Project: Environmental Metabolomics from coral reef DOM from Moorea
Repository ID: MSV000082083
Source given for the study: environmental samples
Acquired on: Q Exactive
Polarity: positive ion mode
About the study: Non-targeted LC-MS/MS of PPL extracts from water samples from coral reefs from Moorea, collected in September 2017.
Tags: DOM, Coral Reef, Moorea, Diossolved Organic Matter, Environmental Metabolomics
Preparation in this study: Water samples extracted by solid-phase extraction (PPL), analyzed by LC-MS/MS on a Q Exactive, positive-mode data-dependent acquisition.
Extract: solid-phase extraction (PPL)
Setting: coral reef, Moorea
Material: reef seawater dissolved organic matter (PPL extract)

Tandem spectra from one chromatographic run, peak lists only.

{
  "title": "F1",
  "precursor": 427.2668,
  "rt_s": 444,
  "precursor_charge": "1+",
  "mz_values": [93.070,95.049,105.070,107.086,109.065,109.101,111.080,119.086,121.101,123.081,133.101,135.081,145.101,161.096,173.096,187.112,360.151,364.182,378.161,392.177,410.189,427.266],
  "intensity_values": [0.051,0.039,0.039,0.064,0.044,0.045,0.040,0.048,0.050,0.049,0.046,0.058,0.043,0.039,0.043,0.040,0.046,0.042,0.055,0.084,0.041,1.000]
}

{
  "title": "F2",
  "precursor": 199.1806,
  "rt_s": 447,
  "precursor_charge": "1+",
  "mz_values": [83.086,100.076,117.102,199.180],
  "intensity_values": [0.125,0.950,0.073,1.000]
}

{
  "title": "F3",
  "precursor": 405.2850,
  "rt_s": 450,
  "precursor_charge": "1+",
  "mz_values": [81.070,85.101,93.070,95.049,95.086,99.080,107.086,113.096,121.101,139.112,147.117,151.112,165.128,183.138,203.128,221.154,241.144,277.216,295.227,351.253,369.264,387.274],
  "intensity_values": [0.119,0.077,0.096,0.057,0.134,0.074,0.060,0.110,0.152,0.117,0.076,0.123,0.116,0.081,0.078,0.065,0.054,1.000,0.238,0.091,0.099,0.090]
}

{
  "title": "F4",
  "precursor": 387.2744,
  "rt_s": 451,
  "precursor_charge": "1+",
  "mz_values": [79.054,81.070,85.101,93.070,95.086,107.086,109.101,113.096,119.086,121.101,139.112,147.117,149.096,165.128,183.138,185.118,203.128,277.216,295.227,351.253,369.264,387.275],
  "intensity_values": [0.128,0.274,0.322,0.262,0.353,0.176,0.122,0.386,0.108,0.371,0.323,0.158,0.115,0.196,0.148,0.125,0.162,1.000,0.444,0.110,0.136,0.161]
}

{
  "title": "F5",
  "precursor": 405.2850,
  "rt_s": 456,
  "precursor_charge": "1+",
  "mz_values": [81.070,85.101,93.070,95.049,95.086,99.081,107.086,109.101,113.096,119.086,121.101,125.096,133.101,139.112,147.117,151.112,165.128,277.216,295.227,351.254,369.265,387.275],
  "intensity_values": [0.143,0.077,0.117,0.118,0.161,0.076,0.122,0.082,0.099,0.080,0.127,0.083,0.073,0.094,0.092,0.149,0.156,1.000,0.230,0.074,0.089,0.088]
}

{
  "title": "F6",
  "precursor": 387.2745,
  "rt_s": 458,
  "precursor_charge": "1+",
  "mz_values": [79.054,81.070,85.101,93.070,95.086,107.086,109.101,113.096,119.086,121.101,139.112,141.127,147.117,149.096,165.128,183.138,185.117,259.154,277.216,295.227,351.253,369.264],
  "intensity_values": [0.129,0.261,0.317,0.232,0.339,0.157,0.120,0.409,0.115,0.348,0.274,0.133,0.137,0.148,0.241,0.144,0.172,0.142,1.000,0.473,0.117,0.127]
}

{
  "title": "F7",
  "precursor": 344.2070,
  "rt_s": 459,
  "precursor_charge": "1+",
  "mz_values": [99.081,115.076,135.080,157.050,165.091,176.107,179.107,189.091,193.086,195.101,207.102,211.097,213.112,225.112,249.149,263.165,281.175,291.159,295.154,309.169,326.176,327.180],
  "intensity_values": [0.032,0.055,0.034,0.036,0.052,0.034,0.037,0.023,0.038,0.027,0.117,0.028,0.105,0.028,0.027,0.036,0.081,0.046,0.023,1.000,0.037,0.165]
}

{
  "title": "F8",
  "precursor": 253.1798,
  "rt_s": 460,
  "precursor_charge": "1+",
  "mz_values": [93.070,95.086,105.070,107.086,119.086,121.101,131.086,133.101,143.086,145.101,147.117,157.101,159.117,161.096,171.117,173.133,177.127,187.148,199.148,217.159,235.169,253.178],
  "intensity_values": [0.135,0.183,0.205,0.148,0.366,0.168,0.152,0.353,0.249,0.143,0.300,0.364,1.000,0.217,0.132,0.807,0.154,0.190,0.449,0.390,0.251,0.917]
}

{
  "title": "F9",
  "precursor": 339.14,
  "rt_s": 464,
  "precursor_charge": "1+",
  "mz_values": [81.070,83.086,93.070,95.086,105.070,107.086,109.101,119.086,121.101,133.101,135.081,151.112,159.117,173.081,173.133,243.138,249.185,261.148,275.163,303.158,321.169,339.141],
  "intensity_values": [0.187,0.193,0.185,0.224,0.157,0.246,0.179,0.186,0.193,0.241,0.172,0.188,0.157,0.188,0.159,0.190,0.191,0.173,0.172,0.181,0.225,1.000]
}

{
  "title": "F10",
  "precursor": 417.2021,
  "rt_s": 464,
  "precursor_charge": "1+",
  "mz_values": [81.070,93.070,95.086,105.070,107.086,109.065,109.101,111.080,119.086,121.101,123.081,133.102,135.081,161.096,197.133,199.112,295.151,371.186,381.225,399.175,399.219,417.198],
  "intensity_values": [0.027,0.021,0.025,0.021,0.022,0.035,0.019,0.018,0.026,0.024,0.024,0.023,0.021,0.024,0.018,0.019,0.216,0.018,1.000,0.033,0.019,0.813]
}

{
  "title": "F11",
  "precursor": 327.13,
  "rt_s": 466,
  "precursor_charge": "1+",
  "mz_values": [81.070,83.086,88.022,93.070,95.086,99.081,107.086,109.065,109.102,119.086,121.101,123.081,133.101,137.096,141.010,177.128,187.127,193.158,203.144,221.154,229.123,291.195],
  "intensity_values": [0.055,0.032,0.244,0.025,0.040,0.030,0.027,0.032,0.029,0.025,0.032,0.028,0.024,0.025,0.029,0.040,1.000,0.032,0.026,0.137,0.024,0.030]
}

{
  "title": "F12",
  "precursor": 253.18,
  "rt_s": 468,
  "mz_values": [81.070,93.070,95.086,99.081,105.070,107.086,109.101,119.086,121.101,123.081,133.101,137.096,147.117,159.117,173.133,175.112,175.148,177.128,193.159,221.154,235.134,253.179],
  "intensity_values": [0.096,0.091,0.142,0.217,0.094,0.083,0.079,0.181,0.093,0.154,0.111,0.148,0.106,0.110,0.079,0.070,0.092,0.602,0.393,0.855,0.066,1.000]
}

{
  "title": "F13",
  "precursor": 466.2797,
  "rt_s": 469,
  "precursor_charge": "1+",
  "mz_values": [81.070,84.045,85.065,102.055,107.086,109.065,111.044,119.086,124.076,125.060,128.071,129.055,133.102,142.086,216.139,222.149,234.149,301.179,333.207,430.262,448.270,466.281],
  "intensity_values": [0.025,0.107,0.022,0.169,0.021,0.018,0.027,0.028,0.091,0.043,0.033,0.026,0.019,0.091,0.024,0.058,0.116,0.021,0.018,0.021,1.000,0.723]
}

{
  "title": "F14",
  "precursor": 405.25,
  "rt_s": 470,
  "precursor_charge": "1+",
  "mz_values": [81.070,95.085,105.070,107.085,109.065,121.101,123.080,145.101,157.101,159.117,171.117,197.133,199.112,214.216,295.170,327.158,341.175,345.169,359.186,369.210,387.177,387.218],
  "intensity_values": [0.658,1.000,0.776,0.808,0.766,0.693,0.743,0.654,0.634,0.809,0.592,0.738,0.630,0.606,0.613,0.696,0.969,0.666,0.706,0.788,0.852,0.650]
}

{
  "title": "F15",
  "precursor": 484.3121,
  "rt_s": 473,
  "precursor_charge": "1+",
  "mz_values": [83.049,89.060,97.101,99.044,101.096,107.086,111.044,125.096,133.086,145.123,151.097,155.070,171.138,173.081,207.159,215.127,217.107,229.144,261.133,305.160,361.227,447.347],
  "intensity_values": [0.024,0.165,0.038,0.029,0.026,0.034,0.049,0.061,0.078,0.029,0.060,0.318,0.087,0.147,0.159,0.044,0.049,1.000,0.333,0.079,0.024,0.024]
}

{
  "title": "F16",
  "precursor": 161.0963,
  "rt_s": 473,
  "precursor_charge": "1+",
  "mz_values": [91.054,105.070,111.044,115.076,118.042,119.086,128.062,129.055,133.065,133.101,136.047,138.034,143.086,161.096],
  "intensity_values": [0.040,0.062,0.028,0.022,0.016,0.136,0.015,0.018,0.973,0.048,0.015,0.013,0.040,1.000]
}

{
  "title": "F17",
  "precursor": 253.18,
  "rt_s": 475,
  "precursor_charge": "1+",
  "mz_values": [81.034,81.070,91.054,93.070,95.086,99.081,105.070,107.086,119.086,123.081,133.101,137.096,147.117,159.117,173.133,175.148,177.128,193.159,199.148,217.159,221.154,253.179],
  "intensity_values": [0.065,0.068,0.070,0.070,0.108,0.250,0.099,0.068,0.180,0.132,0.120,0.142,0.069,0.161,0.117,0.110,0.664,0.489,0.077,0.065,1.000,0.288]
}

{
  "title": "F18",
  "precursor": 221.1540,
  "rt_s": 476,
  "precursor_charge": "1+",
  "mz_values": [79.054,81.070,91.054,93.070,95.049,95.086,99.081,105.070,107.049,107.085,119.086,123.081,133.101,137.096,147.117,161.096,161.133,175.148,177.128,193.159,203.143,221.154],
  "intensity_values": [0.125,0.069,0.075,0.096,0.063,0.118,0.216,0.107,0.061,0.070,0.145,0.155,0.135,0.096,0.073,0.122,0.111,0.141,1.000,0.701,0.100,0.757]
}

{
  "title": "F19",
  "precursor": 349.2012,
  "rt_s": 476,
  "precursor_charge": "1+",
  "mz_values": [95.086,107.086,119.086,121.101,133.101,145.101,157.101,159.117,171.116,183.116,225.128,229.123,243.138,271.167,285.149,285.185,303.159,303.195,313.180,331.154,331.190,349.201],
  "intensity_values": [0.179,0.165,0.206,0.143,0.172,0.167,0.151,0.131,0.144,0.165,0.128,0.126,0.140,0.134,0.152,0.182,0.126,0.132,0.191,0.224,0.342,1.000]
}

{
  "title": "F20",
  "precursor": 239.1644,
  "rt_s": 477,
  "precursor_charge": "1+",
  "mz_values": [81.070,95.086,97.065,105.034,105.070,107.086,109.101,119.086,121.101,123.081,133.101,137.060,137.096,161.133,163.112,165.091,179.107,193.159,203.143,207.102,221.154,239.164],
  "intensity_values": [0.188,0.262,0.184,0.179,0.189,0.198,0.376,0.333,0.211,0.254,0.291,0.207,0.255,0.185,0.336,0.201,1.000,0.576,0.200,0.268,0.816,0.354]
}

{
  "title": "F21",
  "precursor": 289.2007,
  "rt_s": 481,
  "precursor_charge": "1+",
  "mz_values": [81.070,85.101,95.086,99.080,101.060,109.101,111.044,113.096,119.086,125.060,129.055,137.060,141.091,161.133,175.148,177.127,179.143,193.159,203.143,221.154,239.164,253.180],
  "intensity_values": [0.102,0.180,0.096,0.074,0.069,0.052,0.072,0.308,0.054,0.055,0.195,0.117,0.081,0.062,0.078,0.085,0.084,0.313,0.065,1.000,0.086,0.166]
}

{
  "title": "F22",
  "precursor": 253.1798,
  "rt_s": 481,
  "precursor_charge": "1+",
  "mz_values": [85.101,95.086,97.028,99.081,101.060,105.070,109.101,113.096,119.086,123.081,125.060,129.055,133.101,137.096,151.076,175.148,177.128,179.143,193.159,203.143,221.154,253.179],
  "intensity_values": [0.081,0.075,0.057,0.105,0.050,0.071,0.053,0.118,0.096,0.129,0.099,0.054,0.060,0.074,0.158,0.069,0.229,0.150,0.249,0.071,1.000,0.163]
}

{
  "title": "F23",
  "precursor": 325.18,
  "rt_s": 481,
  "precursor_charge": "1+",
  "mz_values": [81.070,95.086,101.060,105.070,109.101,111.044,113.060,119.086,129.055,133.101,137.096,141.091,147.065,161.133,175.148,177.127,185.132,193.159,203.143,221.154,239.164,257.130],
  "intensity_values": [0.291,0.180,0.391,0.131,0.294,0.259,0.135,0.277,0.295,0.155,0.140,0.120,0.114,0.230,0.429,0.122,0.135,0.223,0.356,1.000,0.427,0.188]
}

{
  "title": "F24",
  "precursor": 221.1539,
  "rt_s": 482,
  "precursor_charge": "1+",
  "mz_values": [81.070,91.054,93.070,95.086,105.070,107.086,113.060,119.086,123.081,133.101,147.081,147.117,161.096,161.133,165.091,175.112,175.148,177.127,185.133,193.159,203.144,221.154],
  "intensity_values": [0.204,0.183,0.219,0.158,0.358,0.158,0.178,0.498,0.227,0.342,0.208,0.232,0.286,0.440,0.339,0.195,0.484,0.249,0.162,0.653,0.301,1.000]
}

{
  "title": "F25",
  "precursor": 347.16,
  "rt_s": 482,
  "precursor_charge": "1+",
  "mz_values": [81.070,93.070,105.070,107.086,119.086,121.101,125.060,133.101,135.081,147.117,157.101,161.096,183.063,205.122,213.128,269.154,283.170,291.123,301.180,311.183,329.175,347.155],
  "intensity_values": [0.034,0.034,0.032,0.037,0.043,0.038,0.035,0.040,0.033,0.046,0.038,0.033,0.268,0.038,0.033,0.037,0.050,0.097,0.066,1.000,0.101,0.219]
}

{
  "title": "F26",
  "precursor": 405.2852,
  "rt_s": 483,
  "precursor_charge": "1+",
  "mz_values": [81.070,93.070,95.049,95.086,99.081,107.086,111.044,113.096,119.086,121.101,139.112,147.117,151.112,163.112,165.128,201.112,242.979,277.216,295.227,351.253,369.263,387.274],
  "intensity_values": [0.181,0.150,0.106,0.243,0.120,0.117,0.144,0.129,0.100,0.187,0.102,0.112,0.184,0.113,0.155,0.152,0.132,1.000,0.125,0.253,0.186,0.107]
}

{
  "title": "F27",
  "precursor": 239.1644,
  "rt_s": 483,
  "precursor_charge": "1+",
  "mz_values": [81.070,93.070,95.086,97.065,105.034,105.070,107.086,109.065,109.101,111.044,119.086,121.101,123.044,123.080,133.101,137.096,161.096,163.076,179.107,193.159,207.102,221.154],
  "intensity_values": [0.230,0.242,0.350,0.215,0.243,0.296,0.235,0.204,0.357,0.505,0.365,0.206,0.214,0.265,0.420,0.203,0.237,0.206,0.339,0.466,0.214,1.000]
}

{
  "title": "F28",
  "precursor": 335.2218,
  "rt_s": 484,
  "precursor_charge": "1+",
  "mz_values": [81.070,95.086,109.101,119.086,121.101,133.101,159.117,167.071,171.117,173.133,185.133,199.148,205.123,215.143,217.123,219.138,243.138,299.200,305.211,317.175,317.211,335.222],
  "intensity_values": [0.172,0.256,0.148,0.167,0.144,0.180,0.213,0.164,0.198,0.337,0.138,0.174,0.278,0.133,0.260,0.281,0.359,0.418,0.527,0.162,1.000,0.510]
}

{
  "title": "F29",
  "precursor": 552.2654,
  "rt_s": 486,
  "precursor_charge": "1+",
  "mz_values": [81.071,87.044,89.060,95.086,99.044,105.055,107.086,119.086,121.102,123.081,133.101,155.071,173.081,191.092,241.107,259.118,277.129,345.155,363.164,447.349,499.230,517.245],
  "intensity_values": [0.017,0.307,0.034,0.027,0.024,0.058,0.022,0.014,0.024,0.022,0.023,1.000,0.227,0.121,0.123,0.284,0.100,0.131,0.060,0.034,0.025,0.033]
}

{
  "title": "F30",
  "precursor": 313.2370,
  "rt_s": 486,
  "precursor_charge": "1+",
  "mz_values": [79.054,81.070,85.101,93.070,95.086,97.101,99.081,107.086,113.096,121.101,135.117,139.112,141.127,147.117,151.112,165.128,167.107,169.122,183.138,203.128,277.216,295.227],
  "intensity_values": [0.101,0.248,0.224,0.191,0.249,0.110,0.189,0.130,0.253,0.349,0.095,0.255,0.220,0.123,0.112,0.150,0.091,0.095,0.102,0.154,0.641,1.000]
}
